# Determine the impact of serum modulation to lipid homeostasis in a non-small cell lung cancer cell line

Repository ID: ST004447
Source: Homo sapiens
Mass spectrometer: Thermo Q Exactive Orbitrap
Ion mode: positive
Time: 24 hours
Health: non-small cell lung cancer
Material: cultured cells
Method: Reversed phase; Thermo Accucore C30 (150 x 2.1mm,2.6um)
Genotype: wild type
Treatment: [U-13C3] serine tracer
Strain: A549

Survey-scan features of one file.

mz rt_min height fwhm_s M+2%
283.069 0.05 1.7e5 43 -
271.169 0.08 8.9e4 43 -
261.088 0.45 1.3e5 51 -
574.254 0.90 6.2e5 2 -
519.241 0.90 8.8e4 2 -
352.232 1.64 8.5e4 14 -
596.327 1.66 3.3e5 9 -
622.306 1.67 5.0e5 14 5
818.428 1.67 9.0e4 18 -
496.275 1.68 8.6e4 10 -
324.201 1.69 1.2e5 42 -
390.248 1.70 9.9e4 17 -
408.258 1.70 9.2e4 18 -
442.337 1.72 3.9e5 11 -
440.321 1.72 2.7e5 23 -
556.405 1.72 2.6e5 11 -
498.363 1.73 3.0e5 12 -
322.077 1.73 8.5e4 26 -
500.379 1.75 5.2e5 13 -
617.466 1.76 2.0e5 16 -
675.507 1.77 1.5e5 15 -
484.348 1.77 1.3e5 22 -
614.447 1.78 2.3e5 11 -
528.374 1.78 1.3e5 21 -
730.530 1.78 1.3e5 17 -
630.329 1.78 8.6e4 17 -
338.253 1.80 2.0e5 20 -
371.101 1.80 2.0e5 30 -
672.488 1.80 1.7e5 14 -
594.160 1.80 1.3e5 12 -
674.504 1.81 4.9e5 15 -
223.063 1.81 1.8e5 28 -
616.427 1.81 8.7e4 20 -
542.390 1.81 8.6e4 21 -
338.341 1.82 9.4e4 25 -
379.237 1.82 8.4e4 28 -
399.250 1.83 9.4e4 28 -
554.176 1.85 1.2e5 29 -
343.295 1.85 8.1e4 27 -
732.546 1.86 3.5e5 18 -
514.395 1.87 1.2e5 24 -
271.169 1.87 1.1e5 29 -
646.473 1.87 1.1e5 20 -
572.398 1.87 9.9e4 19 -
299.061 1.88 1.5e5 29 -
690.499 1.88 1.0e5 18 -
426.342 1.88 9.0e4 25 -
396.295 1.89 2.5e5 23 -
790.588 1.89 2.5e5 19 -
267.171 1.89 1.3e5 28 -
602.447 1.89 1.3e5 22 -
283.069 1.89 1.2e5 25 -
341.108 1.90 1.5e5 27 -
297.082 1.91 1.5e5 32 -
454.337 1.91 1.3e5 27 -
355.069 1.91 1.2e5 27 -
470.368 1.91 1.0e5 25 -
848.630 1.97 1.3e5 21 -
225.043 1.97 1.0e5 26 -
389.111 1.99 1.1e5 27 -
462.353 2.02 1.0e5 22 -
383.116 2.04 1.9e5 16 -
203.052 2.06 3.8e5 23 -
243.183 2.06 1.5e5 17 -
491.374 2.06 9.1e4 21 -
301.140 2.08 9.1e4 23 -
239.149 2.08 8.6e4 7 -
210.133 2.09 1.1e5 11 -
323.110 2.15 1.6e5 19 -
379.136 2.15 1.2e5 15 -
329.194 2.15 9.8e4 7 -
388.254 2.15 9.5e4 9 -
384.201 2.15 8.6e4 6 -
205.068 2.16 2.7e5 21 -
271.114 2.16 2.4e5 24 -
242.099 2.16 2.1e5 17 -
355.136 2.16 1.7e5 20 -
444.222 2.16 1.2e5 18 -
267.131 2.16 1.1e5 14 -
233.157 2.16 1.1e5 11 -
441.172 2.16 9.2e4 9 -
218.138 2.17 3.6e5 23 -
204.123 2.17 3.1e5 22 -
318.155 2.17 1.7e5 25 -
371.167 2.17 1.5e5 20 -
293.099 2.17 1.3e5 16 -
462.233 2.17 1.3e5 19 -
225.111 2.17 1.1e5 11 -
389.250 2.17 1.1e5 12 -
310.134 2.17 9.9e4 8 -
564.337 2.17 9.4e4 4 -
261.130 2.17 8.9e4 9 -
272.149 2.18 6.1e5 24 -
226.045 2.18 1.3e5 17 -
357.151 2.18 1.2e5 13 -
261.011 2.18 1.2e5 18 -
509.235 2.18 1.2e5 19 -
527.246 2.18 1.1e5 9 -
341.120 2.18 1.1e5 8 -
283.115 2.19 5.2e5 19 -
253.104 2.19 4.1e5 20 -
286.164 2.19 3.7e5 23 -
367.136 2.19 2.1e5 20 -
215.125 2.19 1.6e5 17 -
205.097 2.19 1.5e5 20 -
323.183 2.19 1.4e5 7 -
326.165 2.19 1.2e5 8 -
502.263 2.19 1.1e5 11 -
279.120 2.20 6.7e5 20 -
281.099 2.20 3.1e5 18 -
278.159 2.20 2.7e5 25 -
217.104 2.20 2.4e5 21 -
311.110 2.20 2.4e5 21 -
269.099 2.20 2.4e5 19 -
362.181 2.20 1.9e5 28 -
393.152 2.20 1.7e5 21 -
451.193 2.20 1.7e5 22 -
387.199 2.20 1.7e5 25 -
210.050 2.20 1.6e5 18 -
437.178 2.20 1.5e5 20 -
349.125 2.20 1.3e5 16 -
312.149 2.20 1.2e5 11 -
442.242 2.20 1.1e5 9 -
419.167 2.20 1.1e5 12 -
260.149 2.21 4.5e5 22 -
300.180 2.21 3.5e5 28 -
255.123 2.21 2.6e5 27 -
285.130 2.21 2.3e5 19 -
413.178 2.21 2.3e5 19 -
406.207 2.21 1.9e5 26 -
363.141 2.21 1.9e5 21 -
311.183 2.21 1.5e5 6 -
481.204 2.21 9.5e4 6 -
365.157 2.22 4.9e5 21 -
409.183 2.22 4.2e5 21 -
337.125 2.22 3.0e5 21 -
344.170 2.22 1.8e5 25 -
251.128 2.22 1.3e5 25 -
485.235 2.22 1.2e5 18 -
267.120 2.23 6.0e5 21 -
390.212 2.23 5.2e5 27 -
346.186 2.23 4.2e5 25 -
437.214 2.23 4.1e5 20 -
351.141 2.23 4.0e5 21 -
295.094 2.23 3.5e5 22 -
363.177 2.23 3.2e5 21 -
386.217 2.23 3.2e5 26 -
277.104 2.23 3.1e5 18 -
416.227 2.23 3.0e5 29 -
369.152 2.23 2.8e5 22 -
329.157 2.23 2.6e5 23 -
439.193 2.23 2.4e5 20 -
446.238 2.23 2.4e5 28 -
377.157 2.23 2.2e5 19 -
388.196 2.23 2.2e5 26 -
432.222 2.23 2.1e5 25 -
299.110 2.23 1.8e5 19 -
245.138 2.23 1.7e5 29 -
466.264 2.23 1.6e5 33 -
287.149 2.23 1.5e5 29 -
328.175 2.23 1.5e5 23 -
330.154 2.23 1.3e5 15 -
348.165 2.23 1.3e5 15 -
450.233 2.23 1.2e5 23 -
393.231 2.23 1.1e5 22 -
319.115 2.23 9.8e4 12 -
316.175 2.24 6.2e5 26 -
388.233 2.24 6.0e5 30 -
404.228 2.24 5.7e5 28 -
351.178 2.24 5.7e5 22 -
295.151 2.24 5.6e5 22 -
339.178 2.24 5.6e5 23 -
439.230 2.24 4.8e5 23 -
281.136 2.24 4.7e5 16 -
455.225 2.24 4.5e5 25 -
246.170 2.24 4.5e5 26 -
265.111 2.24 4.3e5 29 -
293.135 2.24 4.0e5 21 -
220.118 2.24 3.7e5 24 -
265.104 2.24 3.6e5 18 -
393.188 2.24 3.6e5 21 -
376.196 2.24 3.5e5 26 -
302.159 2.24 3.1e5 25 -
239.128 2.24 3.1e5 26 -
276.144 2.24 3.1e5 23 -
381.152 2.24 2.8e5 21 -
258.170 2.24 2.7e5 23 -
469.240 2.24 2.6e5 24 -
460.253 2.24 2.5e5 29 -
358.186 2.24 2.5e5 23 -
408.222 2.24 2.5e5 31 -
474.269 2.24 2.5e5 36 -
427.193 2.24 2.3e5 23 -
401.214 2.24 2.3e5 21 -
223.133 2.24 2.0e5 28 -
425.178 2.24 2.0e5 22 -
314.159 2.24 1.9e5 25 -
407.167 2.24 1.9e5 21 -
221.117 2.24 1.8e5 26 -
645.272 2.24 1.8e5 27 -
213.112 2.24 1.8e5 27 -
418.207 2.24 1.7e5 21 -
374.181 2.24 1.7e5 25 -
415.193 2.24 1.6e5 16 -
479.225 2.24 1.6e5 25 -
225.112 2.24 1.6e5 22 -
246.133 2.24 1.6e5 21 -
449.214 2.24 1.5e5 23 -
259.154 2.24 1.5e5 27 -
534.291 2.24 1.5e5 28 -
562.322 2.24 1.5e5 36 -
428.227 2.24 1.4e5 25 -
403.172 2.24 1.4e5 23 -
370.222 2.24 1.4e5 30 -
229.107 2.24 1.3e5 16 -
223.094 2.24 1.3e5 15 -
483.220 2.24 1.3e5 21 -
273.133 2.24 1.3e5 20 -
350.180 2.24 1.3e5 16 -
215.127 2.24 1.2e5 15 -
495.220 2.24 1.2e5 11 -
591.224 2.24 1.1e5 23 -
360.201 2.25 5.7e5 27 -
292.175 2.25 5.7e5 23 -
330.191 2.25 5.6e5 28 -
288.180 2.25 5.6e5 26 -
262.165 2.25 5.5e5 26 -
276.180 2.25 5.3e5 26 -
411.199 2.25 5.3e5 21 -
311.089 2.25 5.1e5 21 -
327.141 2.25 4.2e5 22 -
248.149 2.25 4.2e5 23 -
395.167 2.25 3.5e5 21 -
257.138 2.25 3.0e5 24 -
372.201 2.25 2.7e5 26 -
307.115 2.25 2.7e5 21 -
402.212 2.25 2.6e5 25 -
227.128 2.25 2.6e5 26 -
291.120 2.25 2.4e5 18 -
234.133 2.25 2.1e5 24 -
288.144 2.25 2.0e5 22 -
264.144 2.25 1.7e5 25 -
476.248 2.25 1.7e5 25 -
377.193 2.25 1.6e5 26 -
301.104 2.25 1.6e5 24 -
313.125 2.25 1.5e5 17 -
342.191 2.25 1.5e5 29 -
411.162 2.25 1.5e5 17 -
471.220 2.25 1.4e5 17 -
264.180 2.25 1.3e5 17 -
285.109 2.25 1.3e5 15 -
353.120 2.25 1.3e5 15 -
296.066 2.25 1.2e5 13 -
265.143 2.25 1.2e5 2 -
255.120 2.25 1.1e5 14 -
237.112 2.25 1.1e5 23 -
500.284 2.25 1.1e5 5 -
519.241 2.25 1.1e5 16 -
530.295 2.25 1.1e5 11 -
370.192 2.25 1.0e5 5 -
355.172 2.26 6.8e5 22 -
385.183 2.26 5.6e5 21 -
462.269 2.26 4.3e5 34 -
269.136 2.26 4.2e5 19 -
332.170 2.26 4.0e5 25 -
335.146 2.26 3.9e5 21 -
453.209 2.26 3.7e5 21 -
321.130 2.26 3.6e5 21 -
349.162 2.26 3.2e5 21 -
420.222 2.26 3.0e5 30 -
481.240 2.26 2.5e5 23 -
315.180 2.26 2.5e5 28 -
421.219 2.26 2.4e5 25 -
499.251 2.26 2.4e5 26 -
421.183 2.26 2.2e5 22 -
513.267 2.26 2.2e5 22 -
511.251 2.26 2.0e5 21 -
209.117 2.26 2.0e5 26 -
435.199 2.26 1.9e5 21 -
283.151 2.26 1.9e5 9 -
391.172 2.26 1.8e5 21 -
273.168 2.26 1.7e5 29 -
353.099 2.26 1.6e5 25 -
253.141 2.26 1.5e5 19 -
457.204 2.26 1.5e5 24 -
493.240 2.26 1.4e5 22 -
465.209 2.26 1.4e5 22 -
289.164 2.26 1.4e5 30 -
423.162 2.26 1.3e5 14 -
235.133 2.26 1.3e5 31 -
472.253 2.26 1.3e5 31 -
361.162 2.26 1.2e5 13 -
448.254 2.27 6.1e5 29 -
379.172 2.27 5.2e5 21 -
441.209 2.27 5.0e5 22 -
365.193 2.27 4.8e5 22 -
327.178 2.27 4.5e5 22 -
309.167 2.27 4.4e5 21 -
307.151 2.27 3.4e5 19 -
313.104 2.27 3.1e5 25 -
380.227 2.27 3.0e5 32 -
299.147 2.27 2.9e5 21 -
413.120 2.27 2.9e5 40 -
483.256 2.27 2.7e5 27 -
371.204 2.27 2.6e5 24 -
451.230 2.27 2.3e5 23 -
306.154 2.27 2.1e5 23 -
497.235 2.27 2.0e5 23 -
356.206 2.27 1.8e5 26 -
345.131 2.27 1.8e5 29 -
256.154 2.27 1.7e5 23 -
465.245 2.27 1.7e5 28 -
522.291 2.27 1.5e5 31 -
319.151 2.27 1.4e5 15 -
455.262 2.27 1.4e5 29 -
237.109 2.27 1.3e5 16 -
486.269 2.27 1.3e5 32 -
539.283 2.27 1.3e5 29 -
458.237 2.27 1.2e5 15 -
520.275 2.27 1.2e5 13 -
307.094 2.27 1.1e5 15 -
535.215 2.27 1.0e5 13 -
529.261 2.27 9.7e4 12 -
395.204 2.28 5.2e5 23 -
343.172 2.28 4.7e5 22 -
423.199 2.28 4.0e5 22 -
394.243 2.28 3.9e5 34 -
350.217 2.28 3.6e5 39 -
325.105 2.28 3.2e5 25 -
322.186 2.28 2.9e5 28 -
271.154 2.28 2.7e5 30 -
443.225 2.28 2.5e5 25 -
251.125 2.28 2.5e5 21 -
244.154 2.28 2.2e5 25 -
243.123 2.28 2.2e5 27 -
211.133 2.28 2.1e5 31 -
283.094 2.28 2.1e5 25 -
299.089 2.28 2.0e5 25 -
337.104 2.28 1.8e5 25 -
471.256 2.28 1.7e5 23 -
249.148 2.28 1.4e5 32 -
397.126 2.28 1.4e5 28 -
419.203 2.28 1.3e5 12 -
293.078 2.28 1.1e5 16 -
501.267 2.28 1.1e5 14 -
456.258 2.28 9.5e4 6 -
427.230 2.29 3.2e5 25 -
467.225 2.29 2.4e5 24 -
279.159 2.29 2.4e5 51 -
311.125 2.29 2.1e5 27 -
495.256 2.29 2.1e5 25 -
464.249 2.29 2.0e5 30 -
453.245 2.29 2.0e5 26 -
377.236 2.29 1.9e5 29 -
239.089 2.29 1.8e5 19 -
415.230 2.29 1.8e5 26 -
265.143 2.29 1.7e5 21 -
305.135 2.29 1.5e5 12 -
525.266 2.29 1.3e5 20 -
499.287 2.29 1.3e5 12 -
342.160 2.29 1.2e5 11 -
429.152 2.29 1.2e5 26 -
541.262 2.29 1.2e5 15 -
342.103 2.29 1.1e5 7 -
374.217 2.30 6.6e5 29 -
369.131 2.30 4.7e5 25 -
306.191 2.30 4.0e5 29 -
413.214 2.30 3.9e5 26 -
430.243 2.30 3.4e5 29 -
283.153 2.30 2.9e5 16 -
343.115 2.30 2.7e5 29 -
323.184 2.30 2.2e5 25 -
490.264 2.30 2.0e5 33 -
469.204 2.30 1.4e5 20 -
269.078 2.30 1.3e5 28 -
417.188 2.30 1.3e5 25 -
231.122 2.30 1.2e5 23 -
287.185 2.30 1.2e5 26 -
515.282 2.30 1.1e5 4 -
219.138 2.30 1.0e5 4 -
384.150 2.30 1.0e5 4 -
425.214 2.31 6.5e5 25 -
383.167 2.31 5.5e5 25 -
358.222 2.31 5.1e5 32 -
434.238 2.31 4.1e5 34 -
353.193 2.31 4.0e5 24 -
313.162 2.31 4.0e5 22 -
457.240 2.31 3.2e5 24 -
297.169 2.31 3.2e5 25 -
452.249 2.31 3.2e5 35 -
357.188 2.31 3.2e5 22 -
506.296 2.31 3.1e5 36 -
441.246 2.31 3.1e5 26 -
367.209 2.31 3.0e5 25 -
321.167 2.31 2.8e5 21 -
488.285 2.31 2.8e5 36 -
364.196 2.31 2.6e5 29 -
400.233 2.31 2.4e5 30 -
444.259 2.31 2.4e5 34 -
478.264 2.31 2.4e5 29 -
